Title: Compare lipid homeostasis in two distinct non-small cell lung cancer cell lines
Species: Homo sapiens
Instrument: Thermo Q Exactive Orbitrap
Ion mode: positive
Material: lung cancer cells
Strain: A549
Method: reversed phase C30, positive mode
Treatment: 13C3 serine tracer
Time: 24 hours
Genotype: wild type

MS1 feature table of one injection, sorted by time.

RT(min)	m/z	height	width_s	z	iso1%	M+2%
27.60	859.6853	2.0e5	8	-	-	-
27.62	715.6337	2.5e5	11	-	-	-
27.62	695.6938	1.9e5	23	-	-	-
27.63	548.9283	1.7e5	36	-	-	-
27.64	732.5460	2.2e5	25	-	-	-
27.64	1246.1620	2.2e5	55	1	68	-
27.64	815.7355	1.9e5	22	-	-	-
27.67	466.3793	2.0e5	20	-	-	-
27.67	338.1749	1.9e5	8	-	-	-
27.69	616.4627	2.5e5	8	-	-	-
27.69	1045.9910	2.5e5	8	-	-	-
27.69	519.4052	2.4e5	10	-	-	-
27.70	950.9132	3.1e5	9	-	-	-
27.70	718.6450	2.4e5	31	-	-	-
27.70	724.7292	2.4e5	15	-	-	-
27.70	239.1487	2.0e5	17	-	-	-
27.72	966.9155	3.5e5	21	-	-	-
27.72	872.7635	3.3e5	9	1	56	-
27.72	789.6123	2.7e5	85	-	-	-
27.72	665.4609	2.5e5	55	-	-	-
27.72	919.8795	2.5e5	23	-	-	-
27.72	367.2688	2.4e5	6	-	-	-
27.72	735.6718	1.9e5	28	-	-	-
27.72	757.6976	1.9e5	8	-	-	-
27.73	847.6540	2.9e5	32	-	-	-
27.73	481.4432	2.2e5	14	-	-	-
27.73	259.1901	2.2e5	19	-	-	-
27.74	490.3844	2.4e5	29	-	-	-
27.74	741.7275	2.2e5	10	-	-	-
27.76	813.7143	2.5e5	14	-	-	-
27.76	782.6957	2.5e5	16	-	-	-
27.76	635.4889	2.2e5	21	-	-	-
27.76	740.5759	2.1e5	10	-	-	-
27.76	722.5263	1.9e5	6	-	-	-
27.76	396.4196	1.8e5	37	-	-	-
27.77	609.5929	2.1e5	52	-	-	-
27.79	465.4047	1.8e5	12	-	-	-
27.80	812.7060	2.9e5	26	-	-	-
27.80	542.3383	2.1e5	13	-	-	-
27.81	217.0179	5.8e5	215	-	-	-
27.81	651.6665	2.6e5	167	-	-	-
27.81	1041.9267	1.9e5	8	-	-	-
27.83	1246.1624	2.2e5	22	1	108	-
27.83	796.7115	2.1e5	5	-	-	-
27.86	1044.9900	3.0e5	4	-	-	-
27.86	565.5372	2.2e5	46	-	-	-
27.86	651.6403	2.2e5	44	-	-	-
27.86	720.6241	1.9e5	14	-	-	-
27.86	418.2588	1.8e5	27	-	-	-
27.87	846.7468	5.8e5	8	-	-	-
27.87	466.3798	1.8e5	9	-	-	-
27.89	439.2306	3.1e5	19	-	-	-
27.90	851.6199	2.1e5	10	-	-	-
27.90	937.6948	2.0e5	15	-	-	-
27.91	223.0634	2.0e5	20	-	-	-
27.91	705.6615	1.9e5	5	-	-	-
27.91	389.3817	1.7e5	4	-	-	-
27.93	847.7499	3.5e5	9	1	82	-
27.93	367.2687	2.4e5	34	-	-	-
27.93	443.1827	2.1e5	69	-	-	-
27.94	421.2987	1.9e5	25	-	-	-
27.94	799.7376	1.8e5	8	-	-	-
27.96	998.9223	1.7e5	21	-	-	-
27.97	996.9113	3.3e5	23	-	-	-
27.97	798.6903	2.8e5	42	-	-	-
27.97	1007.8641	1.8e5	4	-	-	-
27.98	635.4885	2.1e5	10	-	-	-
27.98	621.6016	1.9e5	9	-	-	-
28.00	740.5764	2.6e5	12	-	-	-
28.00	437.3454	2.2e5	72	-	-	-
28.01	789.7257	2.4e5	20	-	-	-
28.01	690.6408	1.7e5	5	-	-	-
28.03	696.6484	2.6e5	12	-	-	-
28.03	674.6194	1.8e5	14	-	-	-
28.03	734.6958	1.7e5	16	-	-	-
28.03	593.5686	1.7e5	12	-	-	-
28.03	297.0821	1.7e5	15	-	-	-
28.04	742.7162	3.2e5	14	-	-	-
28.04	709.6125	2.2e5	9	-	-	-
28.04	610.5960	2.1e5	13	-	-	-
28.06	815.7788	2.4e5	23	-	-	-
28.06	813.7154	2.3e5	23	-	-	-
28.06	741.7289	2.1e5	12	-	-	-
28.07	993.9580	5.4e5	12	-	-	-
28.07	1112.9911	3.2e5	8	1	79	69
28.07	735.6705	2.0e5	19	-	-	-
28.07	726.6108	2.0e5	21	-	-	-
28.07	525.4701	1.7e5	14	-	-	-
28.08	677.6919	1.7e5	11	-	-	-
28.08	527.3196	1.7e5	5	-	-	-
28.10	577.4478	3.1e5	13	-	-	-
28.11	484.2696	4.1e5	59	-	-	-
28.11	715.6341	2.6e5	11	-	-	-
28.11	1057.9690	2.5e5	8	-	-	-
28.13	680.4809	2.4e5	31	-	-	-
28.14	621.6293	5.7e5	77	-	-	-
28.14	1044.9524	3.0e5	27	-	-	-
28.14	1008.9634	2.8e5	14	-	-	-
28.14	962.7352	2.6e5	35	-	-	-
28.14	312.2528	2.4e5	26	-	-	-
28.14	693.6276	2.0e5	9	-	-	-
28.14	743.7202	1.7e5	5	-	-	-
28.16	539.3114	2.5e5	18	-	-	-
28.16	251.1852	2.1e5	10	-	-	-
28.17	952.8881	3.0e5	75	-	-	-
28.17	733.6121	1.8e5	8	-	-	-
28.18	738.7442	3.0e5	23	-	-	-
28.18	1041.9272	2.6e5	14	-	-	-
28.18	720.6251	1.8e5	13	-	-	-
28.18	789.7264	1.7e5	8	-	-	-
28.20	658.6233	9.0e5	98	-	-	-
28.20	671.6089	8.9e5	88	-	-	-
28.20	456.2378	5.8e5	26	-	-	-
28.20	672.5257	4.6e5	21	1	45	-
28.20	1312.1919	3.2e5	39	-	-	-
28.20	404.2438	2.8e5	8	-	-	-
28.20	740.6019	2.8e5	12	-	-	-
28.20	851.6205	2.7e5	10	-	-	-
28.20	706.6359	2.5e5	5	-	-	-
28.20	439.2114	2.4e5	63	-	-	-
28.20	919.8802	2.4e5	19	-	-	-
28.20	424.2116	2.2e5	59	-	-	-
28.20	404.3521	2.2e5	10	-	-	-
28.20	481.4434	2.1e5	32	-	-	-
28.20	615.4875	1.8e5	13	-	-	-
28.20	371.1009	1.8e5	26	-	-	-
28.20	771.7126	1.7e5	7	-	-	-
28.20	444.2800	1.7e5	22	-	-	-
28.20	542.3380	1.7e5	26	-	-	-
28.21	890.8894	5.6e5	9	1	72	34
28.21	791.7352	3.6e5	9	-	-	-
28.21	859.6844	2.8e5	54	-	-	-
28.21	365.3023	2.8e5	11	-	-	-
28.21	847.6545	2.6e5	53	-	-	-
28.21	709.6125	2.4e5	8	-	-	-
28.21	492.4042	2.2e5	62	-	-	-
28.21	643.5780	1.9e5	14	-	-	-
28.23	795.7083	4.5e5	50	-	-	-
28.23	712.6418	2.1e5	57	-	-	-
28.23	1252.1440	2.1e5	20	-	-	-
28.23	1007.8628	2.0e5	15	-	-	-
28.23	688.6058	1.9e5	20	-	-	-
28.24	646.6315	3.6e5	10	-	-	-
28.24	606.4682	2.5e5	13	-	-	-
28.24	518.2595	2.1e5	20	-	-	-
28.24	519.9070	2.1e5	4	-	-	-
28.25	384.2743	2.1e5	22	-	-	-
28.25	338.1749	1.9e5	13	-	-	-
28.25	905.6982	1.8e5	27	-	-	-
28.27	390.0679	2.0e5	65	-	-	-
28.28	1004.9572	2.7e5	9	-	-	-
28.28	697.5882	2.6e5	15	-	-	-
28.28	720.6240	2.5e5	31	-	-	-
28.28	613.5665	2.3e5	42	-	-	-
28.30	1057.9674	2.2e5	9	-	-	-
28.30	498.2851	2.0e5	8	-	-	-
28.31	287.2148	5.3e5	523	-	-	-
28.31	715.6333	2.2e5	9	-	-	-
28.31	782.6956	2.1e5	36	-	-	-
28.34	740.5759	2.1e5	11	-	-	-
28.34	433.3427	1.9e5	9	-	-	-
28.34	473.1588	1.8e5	23	-	-	-
28.35	724.7296	2.5e5	41	-	-	-
28.37	312.2531	1.9e5	9	-	-	-
28.38	789.6120	3.5e5	8	-	-	-
28.38	732.5466	2.5e5	15	-	-	-
28.38	755.7420	2.3e5	14	-	-	-
28.38	223.0635	2.3e5	15	-	-	-
28.38	330.1624	2.2e5	20	-	-	-
28.40	715.6595	8.4e5	377	-	-	-
28.40	420.3469	3.9e5	18	-	-	-
28.40	648.6482	3.7e5	51	-	-	-
28.40	1026.9547	2.6e5	59	-	-	-
28.40	773.7307	2.4e5	63	-	-	-
28.40	786.7440	2.4e5	77	-	-	-
28.40	709.6127	2.2e5	25	-	-	-
28.40	1246.1624	2.1e5	16	-	-	-
28.40	695.6940	1.9e5	17	-	-	-
28.40	831.7740	1.7e5	10	-	-	-
28.41	696.6473	2.0e5	14	-	-	-
28.41	757.6968	1.9e5	20	-	-	-
28.41	651.6407	1.9e5	16	-	-	-
28.41	643.5784	1.9e5	10	-	-	-
28.41	479.3923	1.9e5	4	-	-	-
28.41	442.3011	1.7e5	34	-	-	-
28.43	466.3798	1.8e5	15	-	-	-
28.43	718.6458	1.8e5	7	-	-	-
28.44	816.7177	5.4e5	68	-	-	-
28.44	1000.8734	3.1e5	100	-	-	-
28.44	815.7797	2.8e5	19	-	-	-
28.44	812.7063	2.3e5	13	-	-	-
28.44	722.5279	1.8e5	6	-	-	-
28.45	970.8899	5.4e5	45	-	-	-
28.47	679.6704	2.6e5	8	-	-	-
28.47	399.3469	1.8e5	9	-	-	-
28.48	498.2853	1.8e5	25	-	-	-
28.50	444.2802	1.9e5	25	-	-	-
28.51	283.2824	2.5e5	37	-	-	-
28.51	390.2276	2.3e5	6	-	-	-
28.51	518.2593	1.9e5	7	-	-	-
28.52	645.6297	6.6e5	12	-	-	-
28.52	697.5896	2.0e5	19	-	-	-
28.52	387.3449	1.8e5	45	-	-	-
28.54	755.7425	2.4e5	8	-	-	-
28.54	404.2443	2.2e5	7	-	-	-
28.55	814.7752	3.9e5	50	-	-	-
28.55	757.6963	1.9e5	9	-	-	-
28.57	719.6758	2.2e5	9	-	-	-
28.58	479.3920	2.4e5	22	-	-	-
28.58	715.6336	2.2e5	3	-	-	-
28.60	1044.9943	2.3e5	10	1	77	-
28.60	496.2773	1.9e5	14	-	-	-
28.60	718.6446	1.7e5	13	-	-	-
28.61	674.6199	2.3e5	13	-	-	-
28.61	635.4890	1.9e5	18	-	-	-
28.61	331.2167	1.8e5	31	-	-	-
28.62	606.4683	2.1e5	20	2	95	-
28.62	651.6411	1.8e5	16	-	-	-
28.62	444.3167	1.7e5	8	-	-	-
28.64	796.7108	3.2e5	42	-	-	-
28.64	773.7311	2.9e5	76	-	-	-
28.64	797.7223	2.8e5	100	-	-	-
28.64	1041.9276	2.6e5	29	-	-	-
28.64	740.6023	2.1e5	6	-	-	-
28.64	370.3510	2.0e5	70	-	-	-
28.65	312.2529	1.8e5	21	-	-	-
28.67	897.6549	3.1e5	44	-	-	-
28.67	998.9223	2.8e5	24	-	-	-
28.67	673.5291	2.2e5	9	-	-	-
28.67	415.3317	2.0e5	40	-	-	-
28.67	1020.7786	1.7e5	9	-	-	-
28.68	999.8705	5.0e5	14	-	-	-
28.68	732.5461	2.6e5	14	-	-	-
28.68	789.7264	2.1e5	9	-	-	-
28.68	577.9494	2.0e5	7	-	-	-
28.68	690.6411	1.7e5	14	-	-	-
28.69	715.5986	3.5e5	17	-	-	-
28.69	1057.9678	3.3e5	23	-	-	-
28.69	787.7104	2.8e5	42	-	-	-
28.69	254.0811	1.8e5	80	-	-	-
28.71	776.6852	3.4e5	26	-	-	-
28.71	1047.0043	3.3e5	7	-	-	-
28.71	422.2535	3.2e5	70	-	-	-
28.71	1311.1887	3.1e5	20	1	78	-
28.71	1027.9616	2.5e5	17	-	-	-
28.71	492.4046	2.0e5	13	-	-	-
28.72	680.4812	2.3e5	21	-	-	-
28.72	684.5415	2.3e5	35	-	-	-
28.72	519.9074	1.8e5	9	-	-	-
28.74	614.4475	1.9e5	7	-	-	-
28.74	696.6467	1.7e5	8	-	-	-
28.75	874.7779	5.1e5	11	1	75	50
28.75	367.2687	2.2e5	22	-	-	-
28.75	655.5776	1.8e5	9	-	-	-
28.75	726.6109	1.7e5	25	-	-	-
28.77	789.6128	2.2e5	20	-	-	-
28.77	905.6988	2.0e5	10	-	-	-
28.77	695.6937	2.0e5	12	-	-	-
28.77	548.9283	1.9e5	15	-	-	-
28.77	457.2414	1.9e5	9	-	-	-
28.77	490.3842	1.8e5	7	-	-	-
28.78	1252.1427	2.0e5	31	-	-	-
28.78	418.2586	2.0e5	14	-	-	-
28.79	606.4682	3.2e5	58	-	-	-
28.79	1008.9648	2.4e5	8	-	-	-
28.79	999.9239	2.0e5	13	-	-	-
28.81	1014.9500	2.4e5	8	-	-	-
28.81	593.5688	1.9e5	29	-	-	-
28.81	709.6122	1.9e5	10	-	-	-
28.82	813.7151	3.2e5	36	-	-	-
28.82	223.0635	2.1e5	14	-	-	-
28.84	389.3816	2.0e5	8	-	-	-
28.84	514.3072	1.7e5	19	-	-	-
28.85	1021.9925	2.4e5	4	-	-	-
28.85	409.1983	2.0e5	25	-	-	-
28.86	434.2746	2.9e5	6	-	-	-
28.86	525.4702	2.1e5	12	-	-	-
28.86	635.9900	1.9e5	10	-	-	-
28.88	922.7044	2.0e5	14	-	-	-
28.88	496.2771	1.7e5	7	-	-	-
28.89	1246.1625	3.0e5	27	-	-	-
28.89	643.6047	2.6e5	22	-	-	-
28.89	481.4726	2.1e5	21	-	-	-
28.91	757.6979	2.5e5	22	-	-	-
28.91	284.2661	1.9e5	27	-	-	-
28.92	798.6903	3.7e5	22	-	-	-
28.93	684.5412	2.7e5	19	-	-	-
28.93	651.6398	1.8e5	6	-	-	-
28.95	732.5461	1.9e5	10	-	-	-
28.95	389.3815	1.7e5	6	-	-	-
28.96	720.6242	2.1e5	8	-	-	-
28.96	740.5754	1.9e5	8	-	-	-
28.96	363.2273	1.8e5	17	-	-	-
28.96	741.7287	1.7e5	7	-	-	-
28.98	388.2192	2.3e5	30	-	-	-
28.98	998.9211	1.9e5	8	-	-	-
28.98	384.2070	1.8e5	32	-	-	-
28.99	781.6922	3.9e5	66	1	53	-
28.99	715.6334	3.0e5	20	-	-	-
28.99	859.6847	2.6e5	103	-	-	-
28.99	711.6868	1.8e5	19	-	-	-
29.01	404.2443	2.5e5	22	-	-	-
29.01	643.5783	2.4e5	39	-	-	-
29.01	518.2594	2.2e5	25	-	-	-
29.01	690.6407	1.9e5	8	-	-	-
29.01	444.2799	1.8e5	11	-	-	-
29.01	718.6460	1.8e5	14	-	-	-
29.02	577.4472	3.4e5	35	-	-	-
29.02	1311.1898	3.0e5	8	-	-	-
29.02	905.6981	2.5e5	11	-	-	-
29.03	695.6940	2.3e5	8	-	-	-
29.05	519.9072	2.2e5	19	-	-	-
29.05	789.7255	1.7e5	16	-	-	-
29.06	677.6920	2.0e5	5	-	-	-
29.06	735.6709	1.7e5	25	-	-	-
29.08	1057.9670	3.0e5	8	-	-	-
29.08	457.2409	2.5e5	16	-	-	-
29.08	297.0822	2.0e5	16	-	-	-
29.08	251.1851	1.8e5	65	-	-	-
29.09	440.3571	2.2e5	20	-	-	-
29.12	803.7059	2.0e5	6	-	-	-
29.13	949.9186	3.2e5	12	-	-	-
29.13	430.3889	2.0e5	68	-	-	-
29.15	801.7265	3.3e5	13	-	-	-
29.15	937.6952	3.0e5	53	-	-	-
29.15	1027.9597	2.4e5	8	-	-	-
29.15	740.6017	2.2e5	8	-	-	-
29.16	694.6898	7.5e5	366	1	28	-
29.16	1014.9129	5.2e5	8	-	-	-
29.16	577.9494	2.6e5	7	-	-	-
29.16	740.5760	2.5e5	16	-	-	-
29.16	548.9286	2.2e5	23	-	-	-
29.17	674.5053	3.1e5	31	-	-	-
29.17	720.6243	2.1e5	12	-	-	-
29.19	1007.8640	2.4e5	25	-	-	-
29.19	609.5928	2.3e5	48	-	-	-
29.19	690.6416	1.8e5	8	-	-	-
29.20	665.4612	2.5e5	30	-	-	-
29.20	433.3428	2.4e5	48	-	-	-
29.20	424.2115	2.1e5	31	-	-	-
29.20	680.4805	2.0e5	25	-	-	-
29.20	497.4387	1.9e5	40	-	-	-
29.22	782.6960	1.9e5	7	-	-	-
29.22	998.9199	1.7e5	6	-	-	-
29.23	763.7038	3.3e5	54	-	-	-
29.23	770.7161	1.8e5	8	-	-	-
29.24	697.5877	2.3e5	36	-	-	-
29.26	755.7423	1.9e5	7	-	-	-
29.27	409.1982	1.7e5	8	-	-	-
29.29	905.6996	2.2e5	25	-	-	-
29.30	724.7294	2.6e5	27	-	-	-
29.33	514.3067	1.9e5	14	-	-	-
29.34	614.4476	2.0e5	5	-	-	-
29.34	396.4198	1.9e5	21	-	-	-
29.36	232.0966	1.9e5	22	-	-	-
29.36	557.4455	1.8e5	7	-	-	-
29.36	519.9072	1.7e5	4	-	-	-
29.37	1041.9280	2.1e5	4	-	-	-
29.39	635.4889	2.7e5	22	-	-	-
29.39	606.9701	2.0e5	22	-	-	-
29.39	457.2410	1.8e5	10	-	-	-
29.40	996.9136	2.9e5	42	-	-	-
29.40	688.6053	1.7e5	10	-	-	-
29.40	520.3628	1.7e5	10	-	-	-
29.41	640.5851	7.9e5	36	-	-	-
29.41	904.6941	4.5e5	5	-	-	-
29.41	548.4267	4.0e5	9	-	-	-
29.41	378.2483	3.7e5	18	-	-	-
29.41	724.7299	2.3e5	8	-	-	-
29.41	1311.1892	2.2e5	23	-	-	-
29.41	651.6665	2.1e5	19	-	-	-
29.43	1246.1610	2.2e5	11	-	-	-
29.44	673.5293	2.5e5	78	-	-	-
29.47	1047.0044	2.8e5	5	-	-	-
29.47	492.4045	2.2e5	52	-	-	-
29.47	338.1748	2.1e5	60	-	-	-
29.49	672.6395	3.8e5	41	-	-	-
29.49	402.3366	3.8e5	128	-	-	-
29.49	490.3843	3.0e5	3	-	-	-
29.49	815.7790	2.5e5	92	-	-	-
29.49	755.7429	2.1e5	22	-	-	-
29.49	922.7030	1.9e5	28	-	-	-
29.50	479.3922	2.4e5	8	-	-	-
29.50	674.5916	2.2e5	48	-	-	-
29.51	367.2688	2.2e5	51	-	-	-
29.51	440.3576	2.0e5	13	-	-	-
29.51	716.6015	1.8e5	5	-	-	-
29.56	772.6929	3.3e5	36	-	-	-
29.56	1041.9285	2.6e5	66	-	-	-
29.56	718.6452	1.9e5	42	-	-	-
29.56	593.5687	1.9e5	16	-	-	-
29.57	971.8918	1.7e5	8	-	-	-
29.58	424.2116	2.5e5	24	-	-	-
29.58	1269.1407	2.4e5	5	-	-	-
29.58	444.2801	2.3e5	26	-	-	-
29.58	555.2512	2.2e5	15	-	-	-
29.58	331.2167	1.8e5	42	-	-	-
29.58	388.2194	1.7e5	25	-	-	-
29.60	418.3314	4.0e5	116	-	-	-
29.60	847.6548	2.7e5	14	-	-	-
